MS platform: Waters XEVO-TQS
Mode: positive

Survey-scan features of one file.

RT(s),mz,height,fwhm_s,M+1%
415,199.006,4.7e6,206,-
415,178.834,3.5e6,23,-
415,329.251,3.1e6,11,-
415,184.405,3.1e6,11,-
415,117.163,3.0e6,10,-
415,157.445,2.3e6,6,-
416,173.583,4.1e6,88,-
416,327.202,3.9e6,7,-
416,117.035,3.7e6,8,-
416,166.987,3.6e6,9,-
416,140.986,3.4e6,21,-
416,177.937,3.2e6,7,-
416,170.957,3.2e6,12,-
416,157.573,2.8e6,7,-
417,167.307,3.8e6,26,-
417,199.070,3.7e6,36,-
417,97.630,3.2e6,10,-
417,178.193,3.2e6,21,-
418,121.710,5.4e6,44,-
418,165.962,4.4e6,136,-
418,98.078,3.0e6,16,-
419,124.208,3.2e6,29,-
419,143.932,3.2e6,8,-
419,145.341,3.0e6,13,-
419,177.809,2.8e6,15,-
419,177.233,2.7e6,11,-
419,199.390,2.1e6,7,-
420,200.030,4.6e6,18,-
420,327.010,3.3e6,21,-
420,74.126,3.0e6,19,-
420,198.750,3.0e6,10,-
420,177.169,3.0e6,5,-
421,388.031,4.5e6,7,-
421,160.839,4.2e6,13,-
421,388.479,4.0e6,8,-
421,116.971,3.5e6,9,-
421,198.173,3.4e6,9,-
421,160.775,3.4e6,6,-
421,387.967,3.0e6,8,-
422,388.351,4.9e6,8,-
422,388.415,4.3e6,7,-
422,388.095,4.2e6,8,-
422,115.754,3.5e6,12,-
422,153.154,3.2e6,7,-
422,161.031,3.1e6,18,-
422,416.331,3.0e6,6,-
422,124.976,2.5e6,8,-
423,402.501,5.6e6,6,-
423,86.678,4.0e6,18,-
423,87.063,3.7e6,10,-
423,328.739,3.6e6,18,-
423,142.011,2.9e6,8,-
423,121.646,2.7e6,8,-
423,219.049,2.6e6,11,-
423,73.998,2.6e6,14,-
423,223.276,2.1e6,7,-
424,219.113,3.8e6,9,-
424,198.878,3.6e6,50,-
424,124.272,2.5e6,16,-
425,402.629,5.1e6,4,-
425,87.127,4.7e6,13,-
425,87.255,4.5e6,16,-
425,86.806,4.0e6,11,-
425,120.813,3.5e6,44,-
425,120.621,3.4e6,8,-
425,178.129,3.3e6,14,-
425,116.074,3.2e6,14,-
425,199.838,2.9e6,16,-
425,147.198,2.8e6,7,-
426,199.902,4.5e6,20,-
426,98.719,3.3e6,42,-
426,124.015,3.3e6,13,-
426,199.518,2.9e6,11,-
426,158.405,2.6e6,9,-
427,327.394,3.5e6,8,-
427,121.326,2.9e6,9,-
428,144.445,4.9e6,63,-
428,198.814,4.4e6,15,-
428,183.701,4.2e6,37,-
428,86.742,3.6e6,11,-
428,216.744,3.0e6,10,-
428,123.759,2.9e6,26,-
428,147.006,2.8e6,9,-
428,144.381,2.4e6,10,-
429,648.677,5.4e6,8,-
429,648.805,4.4e6,5,-
429,142.908,4.0e6,42,-
429,128.498,4.0e6,8,-
429,167.243,3.8e6,28,-
429,116.138,3.7e6,16,-
429,161.095,3.3e6,25,-
429,200.222,3.2e6,12,-
429,161.223,3.2e6,27,-
429,134.134,3.0e6,8,-
429,161.159,2.8e6,14,-
430,200.094,3.9e6,34,-
430,184.405,3.7e6,22,-
430,124.848,3.5e6,14,-
430,329.379,3.5e6,15,-
430,142.780,3.5e6,44,-
430,142.139,3.3e6,7,-
430,198.045,2.7e6,16,-
431,123.951,3.8e6,31,-
431,122.350,3.4e6,10,-
431,128.947,3.4e6,10,-
431,195.099,3.2e6,7,-
431,198.622,2.5e6,10,-
432,156.420,4.2e6,32,-
432,166.730,3.6e6,37,-
432,116.202,3.2e6,8,-
432,115.818,3.0e6,20,-
432,181.523,2.6e6,7,-
432,178.321,2.5e6,10,-
433,327.202,3.6e6,12,-
433,171.085,3.2e6,16,-
433,143.292,3.0e6,6,-
434,166.218,4.7e6,187,-
434,278.602,4.4e6,140,-
434,166.987,3.3e6,20,-
434,166.282,3.1e6,12,-
434,143.420,2.9e6,6,-
435,165.706,3.6e6,51,-
435,166.346,2.3e6,17,-
436,609.879,4.5e6,5,-
436,189.528,4.2e6,15,-
436,143.036,3.5e6,52,-
436,166.859,3.5e6,13,-
436,177.041,2.8e6,10,-
436,140.922,2.6e6,11,-
437,171.213,3.1e6,15,-
437,110.567,2.5e6,9,-
438,199.710,3.2e6,8,-
438,329.507,2.8e6,5,-
440,167.115,4.1e6,22,-
440,166.666,3.5e6,37,-
440,142.587,3.2e6,7,-
441,279.370,4.8e6,120,-
441,189.464,4.3e6,70,-
441,223.084,4.2e6,14,-
441,171.149,3.9e6,23,-
441,200.030,3.3e6,6,-
441,223.276,3.3e6,8,-
441,223.404,3.2e6,9,-
441,98.591,2.9e6,13,-
442,56.257,4.3e6,38,-
442,120.685,4.1e6,18,-
442,121.838,3.8e6,38,-
442,55.616,3.5e6,27,-
443,143.228,3.8e6,26,-
443,183.573,3.3e6,15,-
443,138.489,3.2e6,10,-
444,653.606,5.5e6,4,-
444,159.238,3.8e6,15,-
444,216.936,3.6e6,27,-
444,97.886,2.8e6,7,-
445,653.542,5.2e6,4,-
445,651.814,5.1e6,4,-
445,653.478,4.5e6,4,-
445,181.523,4.1e6,21,-
445,142.715,3.4e6,25,-
445,86.678,3.3e6,10,-
445,223.340,3.2e6,9,-
445,328.675,3.0e6,10,-
445,73.613,2.9e6,8,-
446,326.626,5.1e6,11,-
446,99.103,4.9e6,25,-
446,110.567,4.5e6,17,-
446,736.258,3.9e6,4,-
446,117.547,3.8e6,24,-
446,125.040,2.9e6,7,-
446,120.557,2.8e6,14,-
447,736.514,4.0e6,6,-
447,129.331,3.4e6,18,-
447,167.307,3.1e6,11,-
447,128.947,3.1e6,8,-
448,212.005,5.7e6,25,-
448,212.454,5.2e6,24,-
448,211.749,5.0e6,13,-
448,212.518,4.6e6,8,-
448,211.685,4.1e6,14,-
448,219.049,3.8e6,10,-
448,122.286,3.5e6,22,-
448,134.070,3.3e6,30,-
448,315.228,2.9e6,14,-
449,489.770,5.5e6,4,-
449,143.292,4.0e6,9,-
449,122.158,3.8e6,28,-
449,329.571,3.5e6,9,-
450,166.090,4.5e6,113,-
450,165.578,3.9e6,109,-
450,315.164,2.9e6,4,-
450,124.848,2.7e6,7,-
451,180.435,4.7e6,36,-
451,128.498,4.1e6,23,-
451,152.770,3.9e6,5,-
451,158.405,3.0e6,8,-
451,74.126,2.7e6,8,-
452,161.159,4.4e6,25,-
452,227.566,4.0e6,18,-
452,110.631,3.8e6,14,-
